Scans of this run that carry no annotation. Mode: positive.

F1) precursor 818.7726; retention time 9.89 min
> 30 %: [575.5002	547.4684	519.4385]
5–30 %: [801.6935	573.4854	549.4835	521.4554]
≤ 5 %: [603.5333	601.5173	548.4731	545.4543	311.2578	237.2214]

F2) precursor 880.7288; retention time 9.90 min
> 30 %: [880.7308	535.4716]
5–30 %: [863.6990	798.6619	621.4814	609.4847	579.4966]
≤ 5 %: [649.5138	611.5002	607.5294	595.4725	593.5189	585.4867	581.4542	571.4698	565.5154	561.4869	559.4704	533.4551	311.2405	237.1124	197.0811]

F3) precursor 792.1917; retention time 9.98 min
> 30 %: [549.4853	547.4692	521.4542	519.4385	493.4224]
5–30 %: [577.5155	575.5005	523.4689	495.4369]
≤ 5 %: [775.6767	313.2736	285.2419]

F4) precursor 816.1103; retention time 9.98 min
> 30 %: [547.4703	516.5131	184.0729]
5–30 %: [799.6764	798.7539	622.0386	575.5143	573.4882	549.4862	545.4508	543.4357	521.4581	493.4226	313.2739	250.2518]
≤ 5 %: [604.0212	571.4813	551.5037	543.4677	519.4335	517.4203]

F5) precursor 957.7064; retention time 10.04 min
> 30 %: [875.7115	612.5058	195.0372]
5–30 %: [940.7479	939.8494	899.7084	763.5939	648.5075	636.5048	622.4867	621.4995	611.5007	116.9686]
≤ 5 %: [940.8331	940.7864	851.7178	850.6929	686.5286	658.5419	622.5078	620.4882	610.4969]

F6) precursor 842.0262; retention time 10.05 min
> 30 %: [811.6733	575.5076	573.4904	553.5132	184.0730]
5–30 %: [838.9721	824.7314	603.5307	577.5319	571.4666	554.5057	552.4954	551.5110	550.4847	547.4835	543.4628	542.5331	519.4407	496.4424	339.2856	313.2791	233.1905]

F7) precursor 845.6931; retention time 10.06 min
> 30 %: [828.7141	602.5212	576.5034	575.5010	574.4885	573.4864	548.4738	547.4710	546.4587	545.4556	522.4596	521.4559]
5–30 %: [810.7035	604.5372	601.5187	600.5068	599.5021	572.4749	550.4907	549.4868	339.2897	311.2588]

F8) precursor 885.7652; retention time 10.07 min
> 30 %: [885.7576]
5–30 %: [59.0632]
≤ 5 %: [868.7393	614.5190	588.5062	575.4969	563.4951	562.4888	561.4789]

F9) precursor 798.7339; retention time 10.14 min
> 30 %: [798.7365]
5–30 %: [553.5021	552.4964	551.4951	527.4837	526.4803	525.4719	524.4668	523.4629	522.4602	498.4493	497.4454]
≤ 5 %: [581.5327	580.5236	579.5288	554.5085	550.4882	499.4559	496.4459	495.4331	411.0459	217.0174]

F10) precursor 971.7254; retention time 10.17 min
> 30 %: [626.5212	625.5179	195.0365]
5–30 %: [954.7688	698.5187	674.5281	650.5226	649.5186	648.5071	624.5057	623.4988]
≤ 5 %: [968.6442	911.7135	673.5118	672.5507	672.5012	647.5012	622.4816	621.4821	604.5352	339.2917	116.9682]

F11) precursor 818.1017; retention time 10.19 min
> 30 %: [800.7729	549.4890	537.4900	523.4710	509.4556	184.0724]
5–30 %: [760.5828	589.6401	578.5241	575.5160	563.4982	551.5250	551.5023	551.4786	547.4719	545.4531	521.4647	518.5376	516.5085	495.4253	313.2701	235.2607]

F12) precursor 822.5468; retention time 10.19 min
> 30 %: [577.5097	576.5052	551.4920	550.4895	549.4816	548.4747	523.4623	522.4591]
5–30 %: [805.7137	605.5407	604.5363	579.5240	578.5209	575.5020	547.4708	525.4777	524.4739	521.4546]
≤ 5 %: [314.2768	313.2711]

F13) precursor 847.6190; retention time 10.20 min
> 30 %: [604.5352	576.5024	575.4990	550.4888	549.4847	548.4720	547.4688]
5–30 %: [845.0377	830.7291	603.5337	602.5208	601.5175	578.5175	574.4893	573.4868	522.4589	340.2929	339.2892	311.2584	265.2529	237.2221]
≤ 5 %: [577.5163]

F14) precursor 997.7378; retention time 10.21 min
> 30 %: [195.0365]
5–30 %: [980.7789	652.5364	651.5324	650.5213	649.5202]
≤ 5 %: [674.5225	116.9682]

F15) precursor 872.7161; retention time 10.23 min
> 30 %: [855.7385	603.5305	601.5143	575.4986	573.4835]
5–30 %: [869.9669	837.7314	629.5490	599.5014	549.4842	547.4705	339.2896	311.2584	265.2528	263.2378]
≤ 5 %: [627.5333	577.5138	337.2737	245.2265	237.2215]

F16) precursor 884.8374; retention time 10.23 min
> 30 %: [867.7408	613.5182	585.4862	575.5016	561.4865]
5–30 %: [866.8279	849.7292	627.5316	625.5172	615.5327	611.5027	601.5162	599.5020	589.5162	587.5019	573.4852	563.5015	547.4700	339.2896	311.2589	275.2380]
≤ 5 %: [257.2264]

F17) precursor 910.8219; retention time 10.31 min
> 30 %: [893.7545	639.5328	625.5169	613.5179	611.5018	601.5181	589.5165	587.5018	575.5009	563.5010]
5–30 %: [892.8450	875.7375	651.5320	641.5471	637.5162	627.5286	615.5315	603.5315	599.4998	577.5144	573.4851	339.2894]

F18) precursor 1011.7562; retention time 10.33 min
> 30 %: [1011.7564	195.0363]
5–30 %: [929.7432]
≤ 5 %: [953.7614	666.5489	116.9689]

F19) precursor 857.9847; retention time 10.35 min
> 30 %: [577.5131	551.5009	549.4815	523.4661]
5–30 %: [839.7319	774.5475	605.5497	601.5121	575.4899	563.5102	550.7011	550.4973	547.7161	521.4517	495.4324	339.2892	313.2681	265.2538	247.2436	239.2358	211.2038]
≤ 5 %: [221.2325]

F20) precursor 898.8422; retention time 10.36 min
> 30 %: [881.7523	627.5291	603.5300	601.5141	599.4980	575.4979]
5–30 %: [895.8976	863.7432	629.5468	625.5152	577.5142	573.4852	549.4849	547.4691	339.2887	311.2581	289.2528	271.2422	205.1953]
≤ 5 %: [313.2736	265.2528	261.2214]

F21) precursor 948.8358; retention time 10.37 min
> 30 %: [649.5171	603.5322]
5–30 %: [931.7726	627.5330	625.5179	601.5167	339.2898	311.2380]
≤ 5 %: [945.7563	651.5339	293.2271	265.2535]

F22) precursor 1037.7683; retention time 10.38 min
> 30 %: [1037.7595	195.0356]
5–30 %: [903.7337	879.7704	879.7307	116.9683]

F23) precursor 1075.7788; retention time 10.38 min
> 30 %: [1075.7814	195.0361]
5–30 %: [881.7430	116.9699]
≤ 5 %: [880.7427]

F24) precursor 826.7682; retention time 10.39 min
> 30 %: [826.7626]
5–30 %: [581.5309	580.5261	579.5238	555.5140	554.5114	553.5015	552.4956	551.4944	550.4882	526.4795	525.4788]
≤ 5 %: [824.0948	809.7409	578.5172	549.4930	527.4800	524.4641	523.4640	522.4736]

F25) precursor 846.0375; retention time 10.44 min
> 30 %: [603.5355	591.5263	575.4921	563.5026	547.4648]
5–30 %: [828.8010	788.6344	787.6056	785.5954	602.5165	601.5053	591.5515	579.5384	577.5239	577.5020	576.4940	574.5827	574.4761	573.5037	549.4818	265.2529	184.0740]

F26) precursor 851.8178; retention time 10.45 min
> 30 %: [580.5271	579.5237	578.5149	577.5092	576.5046	552.4961	551.4927	550.4884]
5–30 %: [834.7500	606.5430	605.5385	604.5363	575.5005	554.5104	553.5062	549.4838]
≤ 5 %: [849.0323	314.2766]

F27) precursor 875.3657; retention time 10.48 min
> 30 %: [604.5351	603.5300	601.5161	577.5143	576.5029	575.4986]
5–30 %: [858.7562	857.7537	602.5203	578.5187	549.4863	339.2893]
≤ 5 %: [550.4877	313.2737	265.2526]

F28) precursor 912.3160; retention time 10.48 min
> 30 %: [895.7706	627.5319	613.5173	603.5317	589.5162]
5–30 %: [912.3064	877.7610	641.5493	639.5328	629.5457	615.5347	610.8706	609.8648	608.8591	607.8494	601.5121	591.5318	577.5178	575.5009	339.2887	289.2530	275.2367]

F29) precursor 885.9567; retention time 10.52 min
> 30 %: [867.7746	603.5289	591.5306	589.5142	577.5120	575.4955	563.4977]
5–30 %: [629.5417	617.5496	605.5381	604.5397	602.5148	578.5165	565.5117	561.4852	549.4874	537.4868	339.2878	313.2730	299.2606	265.2510	237.2202]

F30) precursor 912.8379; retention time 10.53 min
> 30 %: [895.7694	627.5311	613.5158	603.5317	589.5162	577.5171]
5–30 %: [894.8615	877.7628	641.5457	639.5316	625.5161	615.5314	601.5169	591.5316	575.5004	565.5164	563.4998	339.2883	325.2725	289.2525	275.2364]
≤ 5 %: [271.2417]

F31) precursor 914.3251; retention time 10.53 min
> 30 %: [914.3224	615.5276	614.5203	604.5367	603.5316	590.5208	589.5170]
5–30 %: [897.7836	896.7772	629.5468	628.5388	627.5392	617.5463	613.5155	611.8787	610.8703	609.8657	601.5178	592.5366	591.5257	578.5182	577.5172]

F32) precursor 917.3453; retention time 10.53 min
> 30 %: [917.3440	613.8900	612.8836]
5–30 %: [611.8804]
≤ 5 %: [617.5394	616.5430	614.8920	59.0626]

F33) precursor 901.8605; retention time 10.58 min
> 30 %: [884.7730	628.5350	602.5198	601.5162	578.5184	577.5156]
5–30 %: [898.9049	866.7643	630.5514	629.5479	627.5321	604.5347	603.5330	600.5042	576.5044	340.2933	339.2897	314.2773	313.2743	290.2564	289.2530	271.2430]

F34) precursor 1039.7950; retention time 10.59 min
> 30 %: [957.7744	881.7497	195.0375]
5–30 %: [1039.7960	877.8101	578.5116]
≤ 5 %: [881.8026	604.5289	116.9693]

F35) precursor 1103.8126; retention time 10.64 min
> 30 %: [1103.8115	909.7748	195.0358]
5–30 %: [908.7773	116.9682]
≤ 5 %: [907.7624]

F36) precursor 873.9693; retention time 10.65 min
> 30 %: [855.7262	603.5282	602.5304	591.5319	576.5049]
5–30 %: [856.7834	856.7261	605.5247	604.5314	603.5494	601.5062	599.5002	577.5333	575.4988	574.5933	574.5048	574.4821	573.4996	552.5056	550.4999	271.2487	184.0719]

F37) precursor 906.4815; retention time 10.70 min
> 30 %: [607.5462	606.5433	605.5394	604.5353]
5–30 %: [632.5605	631.5511	603.5295	580.5266	579.5262	578.5173]
≤ 5 %: [889.7994	888.7958	633.5698	608.5569]

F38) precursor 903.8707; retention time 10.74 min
> 30 %: [630.5497	606.5487	604.5323	603.5291	578.5193]
5–30 %: [900.9215	886.7885	868.7772	632.5662	629.5471	605.5504	602.5195	601.5162	580.5349	579.5317	577.5168	576.5039	552.5043	551.5019	339.2895	265.2528]
≤ 5 %: [631.5633]

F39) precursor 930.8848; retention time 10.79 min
> 30 %: [913.8080	631.5574	630.5508	629.5414	607.5536	606.5504	605.5435	603.5312]
5–30 %: [927.8513	895.7982	657.5687	656.5649	628.5354	627.5312	604.5361	579.5234	578.5201	577.5156	341.3036	339.2889	290.2560	289.2523]

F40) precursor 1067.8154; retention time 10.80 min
> 30 %: [1067.8096	195.0355]
5–30 %: [985.8123	909.7899	909.7674]
≤ 5 %: [885.7929	879.8009	878.8106	116.9695]

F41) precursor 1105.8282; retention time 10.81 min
> 30 %: [1105.8223	195.0359]
5–30 %: [911.7892	910.7851	116.9677]

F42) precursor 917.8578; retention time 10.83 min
> 30 %: [618.5524	617.5482	616.5377	604.5358]
5–30 %: [900.8053	899.8962	644.5673	643.5610	632.5671	630.5511	629.5494	620.5663	615.5338	606.5502	605.5481	603.5319	594.5515	592.5350	591.5309	590.5200	580.5366	566.5183]

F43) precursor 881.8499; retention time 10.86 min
> 30 %: [608.5581	607.5550	606.5506	582.5412	581.5391	580.5295	579.5241	578.5197]
5–30 %: [605.5493	577.5160]
≤ 5 %: [864.7968	610.5712	609.5725	553.5066	552.5009]

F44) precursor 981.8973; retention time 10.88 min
> 30 %: [964.8369	682.5833	681.5790	658.5828	604.5367	603.5337]
5–30 %: [946.8268	708.5984	680.5668	679.5618	660.5986	657.5786	656.5671	655.5640	654.5522	632.5671	631.5635	630.5521	629.5482	606.5518	605.5491	339.2886]

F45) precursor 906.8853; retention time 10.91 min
> 30 %: [607.5518	606.5485	605.5397	604.5344]
5–30 %: [903.9193	889.8073	635.5844	634.5822	633.5703	632.5661	603.5319	581.5383	580.5352	579.5248	578.5201	577.5139]
≤ 5 %: [631.5626	608.5680	576.5036	265.2528]

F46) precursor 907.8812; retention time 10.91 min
> 30 %: [608.5583	607.5546	606.5477	605.5408	604.5363]
5–30 %: [890.8102	634.5740	633.5696	632.5659	603.5311	581.5364	580.5283	579.5232	578.5198]
≤ 5 %: [635.5806	582.5409	577.5094]

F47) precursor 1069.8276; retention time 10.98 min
> 30 %: [1069.8239	195.0360]
5–30 %: [987.8314	116.9682]

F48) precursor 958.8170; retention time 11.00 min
> 30 %: [941.8378	659.5889	658.5829	657.5729	656.5673	635.5861	634.5821	631.5593	607.5554	606.5525	605.5458]
5–30 %: [923.8209	685.6008	684.6004	661.6022	655.5641	633.5729	632.5685	630.5532	629.5387	604.5358	603.5305]

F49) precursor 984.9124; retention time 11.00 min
> 30 %: [967.8547	685.6016	684.5977	683.5905	657.5710	656.5655	633.5711	632.5682]
5–30 %: [949.8423	711.6172	710.6138	682.5800	661.6005	660.5963	659.5895	655.5624	631.5593	607.5533	606.5510	605.5430	604.5325	578.5211]

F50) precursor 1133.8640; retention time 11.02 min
> 30 %: [1133.8604	195.0362]
5–30 %: [939.8248]
≤ 5 %: [116.9679]

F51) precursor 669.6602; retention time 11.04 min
> 30 %: [370.3555	369.3520]

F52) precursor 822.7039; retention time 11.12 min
> 30 %: [822.6993	549.4859	369.3510]
5–30 %: [577.5160	551.5010	523.4700]
≤ 5 %: [805.6730]

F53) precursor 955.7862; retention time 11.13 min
> 30 %: [938.8106	937.8126	761.5878	656.5662	604.5350]
5–30 %: [938.8377	760.5790	673.5508	655.5681	655.5447	653.5468	632.5779	632.5503	631.5473	630.5573	628.5314	627.5369	603.5333	578.5237	339.2936	184.0743]
≤ 5 %: [682.6099]

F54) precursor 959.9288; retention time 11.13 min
> 30 %: [688.6282	660.5952	659.5931	658.5812	632.5663	604.5361	603.5322]
5–30 %: [942.8524	687.6260	686.6139	685.6097	662.6149	657.5793	634.5824	633.5793	631.5632	630.5515	606.5505	605.5475	578.5198	576.5057	575.5015]

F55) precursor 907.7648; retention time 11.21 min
> 30 %: [608.5656	606.5518	605.5481]
5–30 %: [636.5972	634.5831	633.5758	607.5648	580.5358	579.5338	578.5182	577.5145]

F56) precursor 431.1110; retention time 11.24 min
> 30 %: [237.0832	195.0365]
5–30 %: [431.1104	116.9688]
≤ 5 %: [134.9779]

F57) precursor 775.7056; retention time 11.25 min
> 30 %: [775.7023	371.3574	370.3572	369.3474	184.0750]
5–30 %: [766.9788	758.6743	715.4966	372.3604	259.2483	185.0768	149.1339]
≤ 5 %: [288.2878	288.2710	244.2103	230.2014	175.1524	136.1201	59.0621]

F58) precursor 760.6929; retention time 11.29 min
> 30 %: [760.6904	383.3660	369.3503	184.0738]
5–30 %: [743.6714	301.2883]
≤ 5 %: [701.6151	381.3508	243.2113]

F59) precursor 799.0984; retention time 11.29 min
> 30 %: [411.0456	369.3505	217.0182]
5–30 %: [799.0935	605.0710]
≤ 5 %: [587.0544	393.0348]

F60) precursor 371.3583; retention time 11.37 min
> 30 %: [371.3586	195.0361	116.9687]
5–30 %: [353.0384	329.0057	310.9942	268.9501]
≤ 5 %: [295.0034	268.2618	184.8527	177.1521	162.1373	161.1336	148.1208	147.1160	135.1179	134.9771	129.0535	59.0627]

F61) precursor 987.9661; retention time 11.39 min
> 30 %: [688.6281	687.6258	604.5364	603.5334]
5–30 %: [970.8826	716.6605	715.6577	714.6448	690.6450	689.6426	686.6134	662.6140	661.6108	660.5989	632.5667	630.5509	606.5510	602.5209	601.5162	578.5204	576.5058	575.5018]

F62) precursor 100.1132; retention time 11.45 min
> 30 %: [100.1147	83.0883	55.0578]
≤ 5 %: [53.0425]

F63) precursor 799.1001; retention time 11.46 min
> 30 %: [605.0691	411.0459	217.0180]
5–30 %: [799.0965]
≤ 5 %: [587.0610]

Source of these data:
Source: Homo sapiens
Material: cultured liver cells
Method: positive mode QTOF
Strain: Huh-7
Study: Metabolomics Workbench ST000665 - GNPS - Nonalcoholic fatty liver disease (NAFLD) Studies
